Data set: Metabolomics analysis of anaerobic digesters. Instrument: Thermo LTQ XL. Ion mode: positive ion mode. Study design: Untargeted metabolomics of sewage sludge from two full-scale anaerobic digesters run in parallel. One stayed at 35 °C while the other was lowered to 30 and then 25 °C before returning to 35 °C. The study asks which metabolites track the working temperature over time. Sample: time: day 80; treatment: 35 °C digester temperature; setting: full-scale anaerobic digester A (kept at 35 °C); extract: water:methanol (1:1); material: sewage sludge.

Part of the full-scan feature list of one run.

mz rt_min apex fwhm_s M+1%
64.015 8.89 2.7e5 17 -
153.032 8.89 1.8e4 22 -
326.068 8.89 1.7e4 4 -
577.867 8.89 1.6e4 27 -
124.087 8.89 1.2e4 25 -
529.788 8.89 1.2e4 27 -
600.381 8.89 9.0e3 5 -
118.086 8.90 5.0e4 11 -
235.074 8.92 4.7e4 75 -
86.096 8.92 3.0e4 12 -
126.022 8.92 2.0e4 13 -
588.331 8.92 1.8e4 12 46
519.825 8.92 1.4e4 20 -
373.244 8.92 1.2e4 25 -
60.044 8.93 3.5e5 4 -
577.365 8.93 2.4e4 12 46
286.107 8.93 2.3e4 33 -
541.337 8.93 2.1e4 14 -
143.048 8.93 1.9e4 13 -
200.026 8.93 1.2e4 13 -
163.968 8.93 8.9e3 17 -
146.094 8.95 1.2e4 29 -
253.085 8.95 1.1e4 19 -
289.113 8.95 9.3e3 12 -
587.830 8.96 2.0e4 16 42
268.097 8.98 2.3e4 7 -
598.295 8.98 1.3e4 26 -
81.044 8.98 1.2e4 12 -
237.123 8.98 1.2e4 8 -
378.322 8.98 1.1e4 8 -
507.327 8.98 1.1e4 21 -
165.109 8.99 7.0e4 9 10
104.992 9.01 1.9e4 25 -
541.838 9.01 1.8e4 14 -
551.802 9.01 1.6e4 22 -
60.044 9.02 3.2e5 6 -
455.347 9.02 2.2e4 40 -
256.964 9.02 1.3e4 14 -
199.038 9.04 3.2e4 39 -
288.191 9.04 1.2e4 13 -
77.071 9.04 7.9e3 8 -
158.996 9.05 5.9e4 27 -
620.308 9.05 1.5e4 13 66
243.287 9.05 7.6e3 24 -
64.015 9.07 2.9e5 8 -
599.379 9.07 3.8e4 13 44
59.061 9.07 3.7e4 4 -
96.921 9.07 1.3e4 13 -
139.050 9.07 9.4e3 13 -
563.349 9.08 1.8e4 4 -
163.968 9.08 1.1e4 14 -
584.279 9.08 9.0e3 12 -
233.149 9.10 5.2e4 12 -
195.043 9.10 1.0e4 21 -
382.028 9.10 7.8e3 16 -
64.015 9.11 3.1e5 3 -
609.843 9.11 2.5e4 12 69
338.967 9.11 1.1e4 13 -
165.109 9.13 5.3e4 13 -
164.107 9.13 2.4e4 9 -
162.148 9.14 3.3e4 14 -
573.814 9.14 1.5e4 9 -
96.921 9.14 1.3e4 5 -
306.263 9.14 8.6e3 13 -
563.351 9.14 8.6e3 10 -
287.116 9.16 1.4e5 23 -
621.893 9.16 1.6e4 14 -
86.096 9.17 2.5e4 12 -
631.857 9.17 1.8e4 17 94
112.895 9.17 1.6e4 13 -
621.391 9.20 2.2e4 16 -
499.373 9.20 1.2e4 21 -
241.049 9.20 1.1e4 39 -
606.293 9.20 7.7e3 5 -
64.015 9.22 3.1e5 4 -
326.068 9.22 2.0e4 8 -
567.328 9.22 1.3e4 66 -
654.371 9.22 1.3e4 17 -
595.827 9.22 1.3e4 21 -
59.047 9.22 1.2e4 27 -
585.864 9.22 1.1e4 14 -
60.349 9.22 1.1e4 66 -
139.990 9.22 7.7e3 16 -
60.057 9.23 1.3e4 20 -
179.034 9.23 9.8e3 18 -
181.028 9.25 1.6e5 100 -
291.083 9.25 1.1e4 6 -
345.169 9.25 7.6e3 16 -
585.362 9.26 1.5e4 21 -
247.166 9.26 9.7e3 21 -
665.418 9.26 8.8e3 12 -
126.022 9.26 8.4e3 12 -
653.870 9.28 2.1e4 13 -
98.975 9.28 1.1e4 17 -
114.892 9.28 8.4e3 50 -
60.044 9.29 3.6e5 20 -
203.138 9.29 6.5e4 13 -
325.072 9.29 3.8e4 9 -
182.080 9.29 3.6e4 13 -
112.895 9.29 2.4e4 21 -
335.110 9.29 2.0e4 12 -
319.136 9.29 1.9e4 16 -
419.276 9.29 1.3e4 7 -
275.109 9.29 1.2e4 20 -
96.922 9.29 8.2e3 12 -
284.084 9.29 8.1e3 11 -
64.015 9.30 3.4e5 12 -
86.096 9.30 2.5e4 9 -
204.141 9.30 1.8e4 33 -
642.323 9.30 1.3e4 19 114
358.206 9.30 7.7e3 4 -
60.044 9.32 2.9e5 4 -
359.228 9.32 1.4e4 9 -
286.106 9.33 2.8e4 29 -
379.136 9.33 2.6e4 17 -
348.052 9.33 2.2e4 21 -
664.335 9.33 1.5e4 16 60
643.906 9.33 1.1e4 20 -
122.964 9.33 1.0e4 13 -
217.004 9.33 7.8e3 17 -
270.093 9.33 7.6e3 12 -
179.048 9.35 4.9e4 21 -
325.072 9.35 4.0e4 4 -
164.113 9.35 2.8e4 26 -
98.975 9.35 1.2e4 39 -
223.107 9.35 8.5e3 7 -
165.109 9.36 6.9e4 10 -
523.301 9.36 2.1e4 54 -
268.103 9.36 2.1e4 6 -
59.053 9.38 1.1e4 30 -
146.094 9.38 9.7e3 5 -
411.321 9.38 9.2e3 19 -
237.090 9.38 8.1e3 27 -
81.987 9.39 4.2e4 45 -
150.058 9.39 2.9e4 14 -
268.097 9.39 2.4e4 42 -
158.985 9.39 9.6e3 47 -
503.333 9.39 7.8e3 4 -
665.419 9.41 1.9e4 10 -
607.376 9.41 1.7e4 13 40
170.128 9.42 9.0e4 28 -
294.929 9.42 1.8e4 34 -
363.162 9.42 1.3e4 15 -
207.158 9.42 1.0e4 45 -
164.103 9.42 9.3e3 10 -
330.042 9.44 2.5e4 19 -
104.992 9.44 2.1e4 17 -
643.405 9.44 2.0e4 24 -
524.306 9.44 1.1e4 13 -
391.284 9.44 9.4e3 41 -
237.978 9.44 7.8e3 8 -
277.104 9.45 8.3e3 11 -
64.015 9.47 3.6e5 6 -
158.996 9.47 7.9e4 53 -
165.109 9.47 7.8e4 4 -
158.012 9.47 3.0e4 52 -
286.119 9.47 2.8e4 16 -
240.999 9.47 1.8e4 35 -
309.098 9.47 1.5e4 23 -
629.389 9.47 1.3e4 11 65
199.180 9.47 1.1e4 21 -
338.967 9.47 8.5e3 21 -
642.321 9.47 7.8e3 9 -
118.086 9.48 8.9e4 26 -
287.036 9.48 4.7e4 16 -
256.973 9.48 2.7e4 19 -
278.955 9.48 2.1e4 43 -
665.920 9.48 1.5e4 8 -
286.099 9.48 1.2e4 12 -
480.279 9.48 1.1e4 23 -
686.348 9.50 1.3e4 21 -
346.163 9.50 8.7e3 25 -
193.144 9.50 8.1e3 11 -
164.106 9.51 3.3e4 11 -
297.991 9.51 2.0e4 33 -
675.884 9.51 1.8e4 12 -
639.854 9.51 1.2e4 27 -
268.096 9.53 3.5e4 19 -
304.062 9.53 2.1e4 20 -
324.992 9.53 1.4e4 11 -
218.943 9.53 9.7e3 63 -
222.151 9.53 9.0e3 19 -
60.044 9.54 3.5e5 8 -
64.015 9.56 3.9e5 8 -
136.940 9.57 2.7e5 33 -
260.043 9.57 2.4e4 12 -
316.985 9.57 2.3e4 29 -
138.938 9.57 2.2e4 41 -
315.031 9.57 1.9e4 16 -
423.162 9.57 1.8e4 14 -
266.156 9.57 1.5e4 18 -
354.941 9.57 1.4e4 47 -
467.188 9.57 1.3e4 20 -
241.049 9.57 1.2e4 5 -
382.028 9.57 1.0e4 30 -
324.061 9.57 9.6e3 7 -
124.094 9.57 8.6e3 11 -
140.001 9.59 2.2e5 67 -
112.895 9.59 2.1e4 9 -
306.263 9.59 1.0e4 15 -
